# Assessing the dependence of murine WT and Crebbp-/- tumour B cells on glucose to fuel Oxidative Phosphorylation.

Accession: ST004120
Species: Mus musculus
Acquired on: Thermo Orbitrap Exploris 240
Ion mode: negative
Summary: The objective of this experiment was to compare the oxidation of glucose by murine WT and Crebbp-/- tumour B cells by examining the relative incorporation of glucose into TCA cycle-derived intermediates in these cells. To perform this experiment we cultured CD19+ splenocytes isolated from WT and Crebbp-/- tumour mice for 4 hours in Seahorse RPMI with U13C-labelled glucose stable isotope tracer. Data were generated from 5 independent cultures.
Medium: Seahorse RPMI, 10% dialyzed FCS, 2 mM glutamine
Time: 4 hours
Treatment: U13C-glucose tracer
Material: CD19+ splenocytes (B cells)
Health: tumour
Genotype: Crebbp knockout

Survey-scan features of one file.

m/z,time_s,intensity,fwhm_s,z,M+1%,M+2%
117.929,1067,1.6e5,5,-,-,-
195.906,1067,1.2e5,4,-,-,-
73.030,1069,4.0e5,45,-,-,-
162.960,1070,9.4e4,4,-,-,-
94.993,1072,4.1e5,43,-,-,-
74.025,1075,1.3e5,14,-,-,-
195.906,1076,6.6e4,4,-,-,-
117.929,1076,6.1e4,6,-,-,-
123.946,1076,4.4e4,6,-,-,-
169.098,1078,4.8e5,9,-,-,-
90.971,1083,5.9e5,46,-,-,-
162.960,1084,9.5e4,7,-,-,-
165.058,1089,6.3e4,18,-,-,-
116.929,1091,7.5e5,4,-,-,-
195.906,1091,5.3e4,7,-,-,-
91.022,1092,5.0e5,45,-,-,-
117.929,1094,1.2e5,5,-,-,-
162.960,1094,8.9e4,10,-,-,-
74.025,1097,1.3e5,21,-,-,-
168.961,1097,6.4e4,172,-,-,-
80.965,1101,6.9e5,46,-,-,-
162.960,1103,8.4e4,5,-,-,-
169.098,1105,5.2e5,26,-,-,-
74.025,1105,1.3e5,11,-,-,-
202.079,1107,5.8e5,68,-,-,-
90.971,1109,5.8e5,46,-,-,-
172.970,1109,1.3e5,181,-,-,-
163.062,1110,7.8e5,6,-,-,-
80.965,1112,6.7e5,6,-,-,-
164.939,1112,7.3e4,158,-,-,-
94.993,1115,3.9e5,22,-,-,-
581.262,1115,3.7e4,193,-,-,-
194.906,1117,7.0e5,4,-,-,-
116.929,1117,5.6e5,4,-,-,-
195.906,1117,1.1e5,4,-,-,-
117.929,1117,6.8e4,4,-,-,-
123.946,1117,6.3e4,6,-,-,-
232.925,1117,5.5e4,4,-,-,-
165.058,1118,6.3e4,20,-,-,-
162.960,1119,8.4e4,4,-,-,-
74.025,1121,1.4e5,6,-,-,-
163.062,1123,7.8e5,22,-,-,-
165.058,1123,5.7e4,7,-,-,-
228.928,1133,4.0e4,152,-,-,-
169.098,1134,6.2e5,28,-,-,-
580.258,1134,1.5e5,196,-,-,-
74.025,1134,1.3e5,15,-,-,-
80.965,1138,7.6e5,6,-,-,-
266.038,1138,6.8e4,169,-,-,-
83.025,1141,9.9e4,14,-,-,-
74.025,1142,1.4e5,7,-,-,-
280.015,1142,4.1e4,153,-,-,-
195.906,1144,1.9e5,8,-,-,-
165.058,1145,6.3e4,8,-,-,-
135.093,1146,6.7e5,5,-,-,-
411.958,1146,5.5e4,42,-,-,-
117.929,1147,2.3e5,4,-,-,-
118.918,1147,1.1e5,4,-,-,-
114.934,1147,1.0e5,8,-,-,-
192.911,1147,7.4e4,8,-,-,-
272.883,1147,7.3e4,7,-,-,-
92.035,1148,7.6e4,259,-,-,-
81.046,1149,5.1e5,13,-,-,-
162.960,1149,1.4e5,17,-,-,-
314.886,1149,6.1e4,200,-,-,-
305.994,1150,1.2e5,179,-,-,-
240.022,1150,8.1e4,167,-,-,-
371.966,1151,6.8e4,135,-,-,-
202.079,1152,7.2e5,22,-,-,-
190.016,1152,6.2e4,22,-,-,-
286.014,1152,4.5e4,22,-,-,-
141.021,1152,4.2e4,13,-,-,-
140.025,1153,6.5e5,19,1,8,-
165.021,1153,2.1e5,22,1,14,12
473.283,1153,1.2e5,20,1,33,-
292.192,1153,7.4e4,18,-,-,-
111.000,1153,5.7e4,12,-,-,-
226.181,1153,5.5e4,18,-,-,-
90.010,1153,4.8e4,11,-,-,-
149.108,1154,6.0e5,10,-,-,-
91.022,1154,5.4e5,55,-,-,-
235.121,1154,3.0e5,19,1,17,-
312.011,1154,2.1e5,35,-,-,-
328.925,1154,1.3e5,191,-,-,-
355.187,1154,5.3e4,9,-,-,-
281.151,1154,3.9e4,19,-,-,-
308.057,1155,8.9e4,26,-,-,-
235.170,1155,5.1e4,30,-,-,-
294.904,1155,4.4e4,22,-,-,-
221.155,1156,2.3e5,19,-,-,-
117.929,1156,1.7e5,4,-,-,-
195.906,1156,1.6e5,4,-,-,-
162.960,1156,1.6e5,22,-,-,-
272.883,1156,1.0e5,4,-,-,-
406.902,1156,9.2e4,24,-,-,-
114.934,1156,8.1e4,7,-,-,-
533.388,1156,7.1e4,10,-,-,-
205.160,1157,4.4e5,19,1,15,-
189.132,1157,2.4e5,20,1,11,-
228.932,1157,1.4e5,31,-,-,-
361.260,1157,1.4e5,16,1,21,-
421.227,1157,7.4e4,26,-,-,-
267.109,1157,5.9e4,15,-,-,-
204.913,1157,5.3e4,37,-,-,-
336.327,1157,4.6e4,20,-,-,-
527.133,1157,4.6e4,26,-,-,-
272.019,1158,1.5e5,46,-,-,-
173.957,1158,1.2e5,29,-,-,-
116.035,1158,3.8e4,21,-,-,-
154.947,1159,1.9e5,30,-,-,-
444.199,1159,1.2e5,40,1,24,-
461.062,1159,3.9e4,19,-,-,-
202.079,1159,7.5e5,9,-,-,-
290.029,1160,1.4e5,41,-,-,-
377.983,1160,9.9e4,25,-,-,-
174.955,1160,8.8e4,28,-,-,-
327.985,1160,3.8e4,25,-,-,-
165.058,1162,8.1e4,19,-,-,-
183.082,1162,4.7e4,11,-,-,-
395.090,1162,4.5e4,30,-,-,-
232.925,1163,1.5e5,30,-,-,-
194.940,1163,4.3e4,49,-,-,-
73.030,1167,4.6e5,71,-,-,-
157.123,1168,5.1e5,15,-,-,-
235.954,1168,6.4e4,34,-,-,-
320.895,1170,7.1e4,60,1,22,-
358.880,1170,4.8e4,66,-,-,-
165.058,1171,8.8e4,7,-,-,-
107.036,1172,7.0e4,5,-,-,-
165.058,1175,9.5e4,4,-,-,-
157.123,1177,6.8e5,9,-,-,-
202.079,1181,7.7e5,30,-,-,-
106.041,1181,3.0e5,17,-,-,-
80.965,1182,7.6e5,9,-,-,-
165.058,1182,9.5e4,8,-,-,-
73.030,1188,4.6e5,8,-,-,-
126.905,1190,9.4e4,45,-,-,-
176.010,1191,1.2e5,73,-,-,-
165.058,1197,9.7e4,15,-,-,-
106.041,1200,2.1e5,13,-,-,-
166.057,1205,7.6e4,8,-,-,-
167.054,1206,5.2e4,41,-,-,-
336.898,1207,1.2e5,111,-,-,-
275.935,1210,5.3e4,129,-,-,-
276.932,1211,2.1e5,146,-,-,-
280.903,1213,4.4e4,135,-,-,-
165.058,1218,1.1e5,34,-,-,-
258.921,1223,1.8e5,124,-,-,-
80.965,1224,7.4e5,5,-,-,-
380.905,1225,4.4e4,90,-,-,-
166.050,1226,4.0e4,83,-,-,-
302.928,1226,3.8e4,82,-,-,-
107.036,1228,5.8e4,14,-,-,-
257.925,1230,4.9e4,90,-,-,-
277.931,1230,4.5e4,104,-,-,-
166.050,1237,4.3e4,44,-,-,-
202.079,1242,7.7e5,39,-,-,-
164.984,1244,4.0e4,83,-,-,-
165.058,1248,1.1e5,41,-,-,-
80.965,1250,7.8e5,8,-,-,-
73.030,1251,5.0e5,63,-,-,-
242.961,1253,5.0e4,71,-,-,-
106.041,1261,3.3e5,5,-,-,-
166.050,1264,4.8e4,49,-,-,-
313.286,1271,6.0e4,26,-,-,-
106.041,1276,2.6e5,6,-,-,-
165.058,1279,1.0e5,12,-,-,-
202.079,1280,7.4e5,25,-,-,-
73.030,1280,5.1e5,33,-,-,-
166.050,1288,4.6e4,39,-,-,-
106.041,1289,2.9e5,4,-,-,-
107.036,1289,6.4e4,7,-,-,-
165.058,1296,1.1e5,26,-,-,-
202.079,1305,7.5e5,18,-,-,-
106.041,1306,4.1e5,4,-,-,-
107.036,1306,8.9e4,4,-,-,-
80.965,1307,7.8e5,12,-,-,-
166.057,1315,1.0e5,5,-,-,-
165.058,1318,1.1e5,11,-,-,-
166.050,1319,4.9e4,49,-,-,-
106.041,1324,6.4e5,5,-,-,-
83.025,1324,1.5e5,6,-,-,-
107.036,1324,1.5e5,6,-,-,-
91.030,1324,7.8e4,5,-,-,-
82.041,1324,6.8e4,8,-,-,-
92.025,1324,5.4e4,10,-,-,-
110.036,1324,4.7e4,8,-,-,-
73.030,1330,5.3e5,36,-,-,-
165.058,1330,1.1e5,8,-,-,-
166.057,1331,1.3e5,4,-,-,-
166.060,1331,4.1e4,18,-,-,-
166.050,1331,3.9e4,7,-,-,-
106.041,1338,2.0e5,13,-,-,-
165.058,1339,1.0e5,11,-,-,-
165.058,1354,1.1e5,15,-,-,-
165.058,1359,1.1e5,10,-,-,-
166.050,1360,4.5e4,18,-,-,-
166.050,1374,4.2e4,8,-,-,-
